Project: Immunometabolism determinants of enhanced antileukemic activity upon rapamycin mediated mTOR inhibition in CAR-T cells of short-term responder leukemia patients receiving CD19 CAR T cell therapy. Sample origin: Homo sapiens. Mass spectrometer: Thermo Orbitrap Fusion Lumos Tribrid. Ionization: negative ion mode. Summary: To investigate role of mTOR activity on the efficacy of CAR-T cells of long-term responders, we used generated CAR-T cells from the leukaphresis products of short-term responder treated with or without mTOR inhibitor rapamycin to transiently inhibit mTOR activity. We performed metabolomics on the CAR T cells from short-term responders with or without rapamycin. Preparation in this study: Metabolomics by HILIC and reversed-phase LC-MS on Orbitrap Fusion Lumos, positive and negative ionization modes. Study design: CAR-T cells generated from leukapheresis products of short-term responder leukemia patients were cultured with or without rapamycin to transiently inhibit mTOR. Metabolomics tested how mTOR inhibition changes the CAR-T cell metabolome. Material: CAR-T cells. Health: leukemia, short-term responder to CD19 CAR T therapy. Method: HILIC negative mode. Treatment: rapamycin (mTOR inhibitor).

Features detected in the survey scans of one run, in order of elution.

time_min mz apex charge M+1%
12.44 385.964 2.5e5 - -
12.44 363.982 1.6e5 - -
12.44 505.922 6.6e4 - -
12.44 299.943 5.9e4 - -
12.44 401.929 5.5e4 - -
12.44 379.947 5.3e4 - -
12.44 202.946 4.9e4 - -
12.44 419.902 4.5e4 - -
12.44 466.999 4.3e4 - -
12.45 113.021 3.6e5 - -
12.45 456.847 1.3e5 - -
12.45 267.968 7.3e4 - -
12.45 195.031 5.1e4 - -
12.45 255.986 4.7e4 - -
12.45 114.028 4.9e5 - -
12.45 444.033 2.3e5 1 11
12.45 421.006 2.2e5 1 11
12.45 445.017 7.7e4 - -
12.45 146.010 7.2e4 - -
12.47 241.012 2.9e5 1 6
12.47 74.025 5.0e4 - -
12.48 268.983 1.2e5 - -
12.48 338.989 8.5e4 - -
12.49 194.938 1.8e5 - -
12.49 326.989 1.5e5 - -
12.49 173.009 1.3e5 - -
12.50 274.872 4.9e4 - -
12.51 278.950 4.4e5 - -
12.51 512.823 2.6e5 - -
12.51 158.925 2.5e5 - -
12.51 121.030 2.2e5 - -
12.51 115.040 2.2e5 - -
12.51 428.848 1.4e5 - -
12.51 436.828 1.3e5 - -
12.51 178.940 1.2e5 - -
12.51 534.806 8.1e4 - -
12.51 312.860 7.8e4 - -
12.51 80.963 7.2e4 - -
12.51 273.038 6.7e4 - -
12.51 197.895 6.4e4 - -
12.51 232.902 5.8e4 - -
12.51 610.801 5.6e4 - -
12.51 256.918 5.6e4 - -
12.51 338.917 5.2e4 - -
12.52 85.004 5.0e5 - -
12.52 390.901 3.5e5 - -
12.52 434.865 3.4e5 - -
12.52 314.880 3.2e5 - -
12.52 88.988 2.6e5 - -
12.52 532.842 1.9e5 - -
12.52 330.871 1.8e5 - -
12.52 510.860 1.7e5 - -
12.52 210.963 1.6e5 - -
12.52 316.968 1.5e5 - -
12.52 394.847 1.4e5 - -
12.52 318.877 1.3e5 - -
12.52 112.015 1.2e5 - -
12.52 88.040 1.2e5 - -
12.52 256.910 1.1e5 - -
12.52 446.821 1.1e5 - -
12.52 102.010 1.0e5 - -
12.52 296.895 9.9e4 - -
12.52 526.825 8.8e4 - -
12.52 294.928 8.5e4 - -
12.52 312.943 8.2e4 - -
12.52 348.843 8.1e4 - -
12.52 89.021 7.8e4 - -
12.52 186.965 7.2e4 - -
12.52 608.837 7.1e4 - -
12.52 352.890 7.1e4 - -
12.52 159.965 6.9e4 - -
12.52 488.878 6.2e4 - -
12.52 203.031 5.1e4 - -
12.52 132.038 4.9e4 - -
12.52 474.813 4.8e4 - -
12.52 444.820 4.7e4 - -
12.52 316.910 4.7e4 - -
12.52 301.008 4.7e4 - -
12.52 448.816 4.6e4 - -
12.52 316.869 4.6e4 - -
12.52 432.857 4.4e4 - -
12.52 97.974 4.3e4 - -
12.52 346.843 4.2e4 - -
12.52 315.880 4.2e4 - -
12.52 330.880 4.1e4 - -
12.53 255.913 1.2e5 - -
12.54 296.870 8.3e4 - -
12.55 291.083 2.2e5 1 11
12.55 274.105 6.6e4 - -
12.55 454.839 5.4e4 - -
12.56 251.989 9.0e4 - -
12.56 630.819 8.2e4 - -
12.56 279.015 7.1e4 - -
12.57 115.004 1.8e5 - -
12.57 72.993 1.4e5 - -
12.58 88.040 2.2e5 - -
12.58 304.061 1.3e5 - -
12.58 300.049 9.8e4 - -
12.58 195.058 5.7e4 - -
12.58 226.987 5.5e4 - -
12.58 402.038 5.2e4 - -
12.58 548.808 4.8e4 - -
12.58 166.994 4.6e4 - -
12.58 88.048 4.5e4 - -
12.59 197.049 4.2e5 - -
12.59 133.014 2.2e5 - -
12.59 230.007 2.1e5 - -
12.59 96.973 2.1e5 - -
12.59 195.055 1.4e5 - -
12.59 191.030 8.8e4 - -
12.59 356.862 8.5e4 - -
12.59 258.039 6.3e4 - -
12.59 271.046 5.2e4 - -
12.60 96.976 1.3e5 - -
12.60 243.864 6.7e4 - -
12.60 554.823 5.8e4 - -
12.61 168.991 2.2e5 - -
12.61 420.022 1.2e5 - -
12.61 321.088 5.5e4 - -
12.61 266.968 4.5e4 - -
12.62 303.084 9.8e4 - -
12.62 285.073 6.2e4 - -
12.63 212.971 1.2e5 - -
12.64 113.021 3.8e5 - -
12.64 386.034 1.5e5 - -
12.64 450.830 7.9e4 - -
12.64 353.078 6.4e4 - -
12.64 320.056 5.6e4 - -
12.64 401.061 4.9e4 - -
12.64 442.004 4.7e4 - -
12.65 482.010 5.5e4 - -
12.66 289.068 2.1e5 - -
12.66 271.057 1.4e5 1 15
12.66 460.028 8.7e4 - -
12.67 96.976 1.2e5 - -
12.69 259.022 2.9e5 1 8
12.69 166.975 2.0e5 - -
12.69 191.010 8.0e4 - -
12.69 357.000 5.6e4 - -
12.69 540.054 5.4e4 - -
12.69 202.939 4.6e4 - -
12.70 191.012 6.8e4 - -
12.71 274.105 3.0e5 1 11
12.72 133.014 2.4e5 - -
12.72 325.035 1.4e5 - -
12.72 175.947 6.8e4 - -
12.73 116.929 2.5e5 - -
12.73 276.895 7.9e4 - -
12.73 232.953 6.4e4 - -
12.73 252.952 5.8e4 - -
12.74 115.040 1.8e5 - -
12.75 302.534 8.8e4 - -
12.75 290.100 8.7e4 - -
12.75 628.057 6.1e4 - -
12.78 195.036 1.3e5 - -
12.79 289.033 2.0e5 - -
12.79 115.040 1.8e5 - -
12.79 265.929 1.2e5 - -
12.79 271.081 8.0e4 - -
12.79 238.911 5.5e4 - -
12.79 195.031 5.4e4 - -
12.79 370.039 4.3e4 - -
12.80 198.983 2.4e5 - -
12.80 445.054 1.7e5 1 14
12.80 234.914 1.7e5 - -
12.80 293.063 9.6e4 - -
12.81 116.929 2.9e5 - -
12.81 246.950 9.3e4 - -
12.81 258.950 4.7e4 - -
12.82 252.924 1.7e5 - -
12.82 613.141 6.7e4 1 25
12.82 255.108 4.4e4 - -
12.82 467.035 4.3e4 - -
12.83 115.040 2.0e5 - -
12.83 131.083 9.6e4 - -
12.83 131.035 8.8e4 - -
12.83 353.030 5.1e4 - -
12.83 391.041 4.6e4 - -
12.83 184.986 8.4e4 - -
12.83 204.015 4.4e4 - -
12.84 133.014 4.5e5 - -
12.84 145.098 9.1e4 - -
12.84 359.065 6.5e4 - -
12.84 272.089 5.9e4 - -
12.85 196.976 3.5e5 1 5
12.85 320.063 1.7e5 1 17
12.85 302.052 1.1e5 - -
12.86 189.052 5.1e4 - -
12.89 254.904 1.5e5 - -
12.89 79.957 1.5e5 - -
12.89 196.923 1.5e5 - -
12.89 314.896 1.3e5 - -
12.89 252.943 7.6e4 - -
12.89 196.932 5.9e4 - -
12.89 252.915 5.2e4 - -
12.89 293.012 5.2e4 - -
12.89 299.018 4.4e4 - -
12.89 292.905 4.3e4 - -
12.89 399.083 4.3e4 - -
12.90 174.938 4.8e5 - -
